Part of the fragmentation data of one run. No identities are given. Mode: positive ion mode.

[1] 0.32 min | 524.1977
vs, > 60 %: 136.0755 / 165.0549 / 182.0819. m, 5–25 %: 119.0493 / 123.0439 / 137.0780 / 147.0392 / 166.0589 / 183.0865. w, ≤ 5 %: 365.0953.

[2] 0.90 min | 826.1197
vs, > 60 %: 622.0294. s, 25–60 %: 188.0710. m, 5–25 %: 205.0979 / 623.0317. w, ≤ 5 %: 146.0607 / 189.0745 / 206.1020 / 540.0070 / 624.0370.

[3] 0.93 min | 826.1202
vs, > 60 %: 622.0283. s, 25–60 %: 188.0716. m, 5–25 %: 205.0979 / 623.0322. w, ≤ 5 %: 146.0605 / 189.0745 / 206.1027 / 540.0080 / 558.0203 / 624.0324.

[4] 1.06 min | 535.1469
vs, > 60 %: 222.0750 / 244.0561. s, 25–60 %: 162.0542 / 317.0828. m, 5–25 %: 190.0504 / 250.0562 / 406.1099.

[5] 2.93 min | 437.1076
vs, > 60 %: 279.0905 / 371.0694. s, 25–60 %: 204.0441 / 335.0499 / 353.0588. m, 5–25 %: 108.0470 / 124.0877 / 156.0127 / 186.0341 / 205.0471 / 213.1107 / 280.0918 / 298.0648 / 317.0439 / 336.0482 / 354.0699 / 372.0730 / 373.0673. w, ≤ 5 %: 198.0530 / 231.9945 / 250.0078 / 307.0662.

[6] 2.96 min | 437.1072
vs, > 60 %: 279.0918 / 371.0696. s, 25–60 %: 124.0863 / 156.0131 / 204.0449 / 335.0497 / 353.0594. m, 5–25 %: 108.0450 / 162.0330 / 180.0449 / 186.0330 / 213.1120 / 280.0937 / 298.0640 / 307.0711 / 317.0414 / 336.0491 / 354.0635 / 372.0600. w, ≤ 5 %: 92.0496.

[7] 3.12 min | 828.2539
vs, > 60 %: 222.0766. s, 25–60 %: 162.0553 / 190.0501. m, 5–25 %: 97.0286 / 151.0397 / 223.0798 / 247.0599 / 265.0695. w, ≤ 5 %: 98.0334 / 127.0367 / 144.0467 / 152.0415 / 163.0592 / 181.0500 / 191.0533 / 248.0631 / 283.0805 / 284.0908 / 384.1279.

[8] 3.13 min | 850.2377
vs, > 60 %: 850.2357. m, 5–25 %: 688.1834 / 689.1873. w, ≤ 5 %: 467.1154 / 543.1727.

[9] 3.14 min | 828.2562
vs, > 60 %: 222.0765. s, 25–60 %: 162.0552 / 190.0501. m, 5–25 %: 97.0296 / 151.0387 / 191.0534 / 223.0807 / 247.0607 / 283.0830. w, ≤ 5 %: 144.0427 / 152.0420 / 163.0571 / 181.0506 / 219.0632 / 224.0801 / 248.0654 / 264.0866 / 265.0681 / 284.0807 / 384.1323.

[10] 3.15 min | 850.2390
vs, > 60 %: 850.2375. m, 5–25 %: 688.1805 / 689.1853. w, ≤ 5 %: 151.0363 / 222.0755 / 244.0561 / 467.1149 / 629.1631 / 690.1903 / 704.1455.

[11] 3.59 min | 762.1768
vs, > 60 %: 463.1432. m, 5–25 %: 303.0500 / 351.0626 / 464.1464. w, ≤ 5 %: 317.0860 / 331.0988 / 391.0826 / 465.1439 / 479.1097 / 497.1218 / 635.0912 / 649.1188.

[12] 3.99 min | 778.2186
vs, > 60 %: 177.0549. s, 25–60 %: 222.0747 / 291.0865. m, 5–25 %: 97.0296 / 162.0557 / 167.0366 / 178.0591 / 190.0493 / 223.0804 / 245.0820 / 246.0854. w, ≤ 5 %: 145.0300 / 163.0555 / 189.0956 / 292.0941 / 309.0940.

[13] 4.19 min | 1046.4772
vs, > 60 %: 1046.4774. m, 5–25 %: 484.2033 / 630.3041 / 658.3037. w, ≤ 5 %: 129.1050 / 159.0932 / 169.0757 / 298.1180 / 333.1889 / 343.1429 / 345.1581 / 390.2101 / 415.2053 / 472.2259 / 485.1999 / 501.2354 / 615.3091 / 631.3042 / 640.3062 / 659.3016 / 675.3278 / 872.3793.

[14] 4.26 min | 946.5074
vs, > 60 %: 453.3370. s, 25–60 %: 207.1741 / 425.3401 / 454.3390 / 471.3468. m, 5–25 %: 133.0508 / 145.0490 / 149.1322 / 161.1313 / 163.0605 / 187.1505 / 189.1625 / 201.1635 / 203.1790 / 205.1587 / 208.1769 / 215.1809 / 217.1603 / 219.1738 / 233.1529 / 407.3314 / 408.3360 / 413.3092 / 423.3257 / 426.3462 / 435.3287 / 441.3414 / 455.3479 / 472.3517. w, ≤ 5 %: 115.0400 / 147.1166 / 177.1653 / 371.2549 / 389.3180 / 395.3257 / 424.3336.

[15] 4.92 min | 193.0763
vs, > 60 %: 95.0604 / 96.0691 / 123.0789. m, 5–25 %: 107.0539 / 140.0588 / 183.0812.

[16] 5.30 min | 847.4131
vs, > 60 %: 331.0649 / 847.4079. s, 25–60 %: 539.3347. m, 5–25 %: 173.0418 / 332.0672 / 540.3400. w, ≤ 5 %: 161.1320 / 174.0476 / 333.0695 / 349.0721 / 436.3289 / 481.3322 / 482.3397 / 495.3456 / 499.3471 / 541.3323 / 617.3484 / 715.3708.

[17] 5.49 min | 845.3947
vs, > 60 %: 331.0644 / 845.3922. s, 25–60 %: 537.3188. m, 5–25 %: 173.0432 / 332.0691 / 538.3176. w, ≤ 5 %: 174.0467 / 333.0699 / 498.3319.

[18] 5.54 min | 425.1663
vs, > 60 %: 124.0874 / 195.1042 / 204.0429 / 224.1077 / 254.1186 / 270.1132 / 425.1636. s, 25–60 %: 196.1114 / 239.1304 / 240.1383 / 242.1184 / 255.0912 / 271.1179. m, 5–25 %: 122.0713 / 125.0907 / 181.0886 / 186.0318 / 197.1141 / 198.1257 / 205.0434 / 206.0405 / 223.1016 / 225.1107 / 238.1230 / 241.1468 / 256.0957 / 359.1844. w, ≤ 5 %: 210.0943.

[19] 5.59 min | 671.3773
vs, > 60 %: 671.3747. m, 5–25 %: 627.3856. w, ≤ 5 %: 628.3871.

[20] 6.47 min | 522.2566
vs, > 60 %: 184.0732. m, 5–25 %: 104.1081 / 125.0008 / 185.0769 / 198.9752 / 519.3278 / 520.3273 / 522.2594. w, ≤ 5 %: 86.0988 / 87.1022 / 105.1104 / 186.0799 / 216.9859 / 258.1094 / 336.2584 / 501.3205.

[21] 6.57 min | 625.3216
vs, > 60 %: 622.0294. s, 25–60 %: 623.0321. m, 5–25 %: 540.0064. w, ≤ 5 %: 331.9551 / 351.9608 / 393.9708 / 413.9774 / 415.9741 / 455.9864 / 475.9931 / 477.9890 / 541.0062 / 558.0175.

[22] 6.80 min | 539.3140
vs, > 60 %: 483.2486. s, 25–60 %: 104.1073. m, 5–25 %: 146.9823 / 337.2745 / 484.2515. w, ≤ 5 %: 86.0971 / 105.1101 / 163.0157 / 176.9936 / 184.0733 / 198.9679 / 212.0541 / 240.0989 / 319.1978 / 337.2054 / 338.2762 / 371.1785 / 439.2219 / 455.1898 / 473.1981 / 474.2018 / 485.2521 / 502.2593 / 502.3320 / 503.3274 / 509.7817 / 510.2789 / 539.3157.

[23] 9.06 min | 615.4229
vs, > 60 %: 615.4230.

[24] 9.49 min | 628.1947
vs, > 60 %: 355.0695. s, 25–60 %: 223.0635 / 285.0105 / 299.0613 / 356.0721. m, 5–25 %: 149.0442 / 167.0574 / 224.0641 / 225.0429 / 226.0441 / 266.9950 / 281.0537 / 286.0127 / 297.0832 / 300.0630 / 301.0563 / 357.0695 / 359.0266 / 371.1024 / 372.1075 / 429.0905 / 430.0882. w, ≤ 5 %: 73.0480 / 91.0591 / 227.0390 / 268.9784 / 287.0052 / 302.0610 / 303.0250 / 341.0152 / 360.0326 / 361.0290 / 362.0262 / 373.0902 / 431.0902 / 625.0356.

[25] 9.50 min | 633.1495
vs, > 60 %: 633.1469. m, 5–25 %: 223.0638 / 225.0518 / 285.0155 / 286.0096 / 287.0037 / 300.0675 / 301.0585 / 355.0695 / 356.0694 / 357.0658 / 358.0647 / 361.0268. w, ≤ 5 %: 224.0668 / 299.0685.

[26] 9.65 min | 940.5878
vs, > 60 %: 184.0740 / 940.5901. s, 25–60 %: 104.1078 / 328.1164. m, 5–25 %: 329.1199. w, ≤ 5 %: 105.1105 / 185.0779 / 330.1256 / 575.5049 / 599.4322 / 600.4395.

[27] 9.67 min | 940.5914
vs, > 60 %: 184.0738 / 328.1151. s, 25–60 %: 104.1075 / 940.5945. m, 5–25 %: 329.1185. w, ≤ 5 %: 124.9993 / 185.0754 / 305.9827 / 575.5012 / 879.7696.

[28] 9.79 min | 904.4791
vs, > 60 %: 305.9816 / 904.4766. m, 5–25 %: 306.9825 / 738.5030. w, ≤ 5 %: 86.0987 / 104.1086 / 164.0087 / 289.9853 / 303.9846 / 307.9788 / 599.5025 / 601.5169 / 602.5091 / 603.5278 / 623.4943 / 626.2505 / 695.4633 / 778.5450 / 803.5405 / 902.4843.

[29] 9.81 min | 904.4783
vs, > 60 %: 305.9796. s, 25–60 %: 904.4777. m, 5–25 %: 306.9797. w, ≤ 5 %: 104.1077 / 184.0732 / 289.9858 / 303.9856 / 307.9842 / 599.4988 / 600.5057 / 601.5220 / 603.5395 / 635.4576 / 738.5128 / 739.5222 / 759.4601 / 804.5428 / 902.4821.

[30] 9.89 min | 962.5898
vs, > 60 %: 962.5875. m, 5–25 %: 681.3569 / 683.3624 / 745.4780 / 804.5529. w, ≤ 5 %: 367.9360 / 681.3244 / 719.4568.

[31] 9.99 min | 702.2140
vs, > 60 %: 355.0703. s, 25–60 %: 223.0639 / 285.0115 / 299.0611 / 359.0291. m, 5–25 %: 149.0442 / 167.0581 / 184.0717 / 224.0647 / 225.0422 / 266.9973 / 281.0484 / 286.0105 / 287.0045 / 297.0858 / 298.0856 / 300.0609 / 301.0598 / 341.0172 / 343.0235 / 356.0697 / 357.0663 / 358.0686 / 360.0319 / 361.0243 / 371.1013 / 372.1042 / 373.0843 / 429.0882 / 446.1259 / 447.1136. w, ≤ 5 %: 430.0913 / 445.1154.

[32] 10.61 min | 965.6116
vs, > 60 %: 965.6178. w, ≤ 5 %: 337.2713 / 339.2921 / 340.2932 / 683.3663 / 685.3790 / 686.3842 / 803.5627 / 905.7726 / 906.7593 / 907.7597 / 963.6151.

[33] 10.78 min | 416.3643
vs, > 60 %: 151.0761. m, 5–25 %: 150.0687 / 152.0808 / 177.0911 / 191.1076 / 205.1219 / 416.3659. w, ≤ 5 %: 122.0726 / 123.0816 / 135.0844 / 163.0772 / 164.0824 / 192.1111.

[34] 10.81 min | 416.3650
vs, > 60 %: 151.0757. m, 5–25 %: 150.0676 / 152.0807 / 177.0910 / 191.1068 / 416.3664. w, ≤ 5 %: 95.0867 / 121.0671 / 122.0733 / 123.0802 / 135.0804 / 137.0570 / 149.0972 / 153.0797 / 163.0759 / 164.0837 / 165.0909 / 173.0946 / 178.0930 / 192.1101 / 205.1230.

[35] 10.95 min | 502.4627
vs, > 60 %: 121.0654. s, 25–60 %: 138.0904 / 502.4626. m, 5–25 %: 122.0686. w, ≤ 5 %: 139.0918.

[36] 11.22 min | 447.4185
vs, > 60 %: 106.0662. s, 25–60 %: 447.4204. w, ≤ 5 %: 107.0681.

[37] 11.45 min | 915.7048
vs, > 60 %: 915.7044. m, 5–25 %: 637.4713 / 913.6828. w, ≤ 5 %: 321.2421 / 322.2435 / 595.4661 / 615.4954 / 617.4573 / 618.4651 / 638.4885.

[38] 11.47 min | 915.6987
vs, > 60 %: 915.7044. m, 5–25 %: 637.4802 / 913.6910. w, ≤ 5 %: 319.2279 / 321.2394 / 595.4664 / 598.4929 / 615.5038 / 617.4517 / 638.4784.

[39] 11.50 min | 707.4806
vs, > 60 %: 639.4955. s, 25–60 %: 640.4997. m, 5–25 %: 641.5073. w, ≤ 5 %: 639.4382.

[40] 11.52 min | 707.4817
vs, > 60 %: 639.4945. s, 25–60 %: 640.4966. m, 5–25 %: 641.5040 / 705.5132.

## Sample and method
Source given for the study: food metagenome
MS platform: maXis
Material: quinoa seeds
Food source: plant
Extract: ethanol-water (19:1)
Method: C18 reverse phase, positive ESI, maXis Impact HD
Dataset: GFOP - Food - Italy - Italy plate2
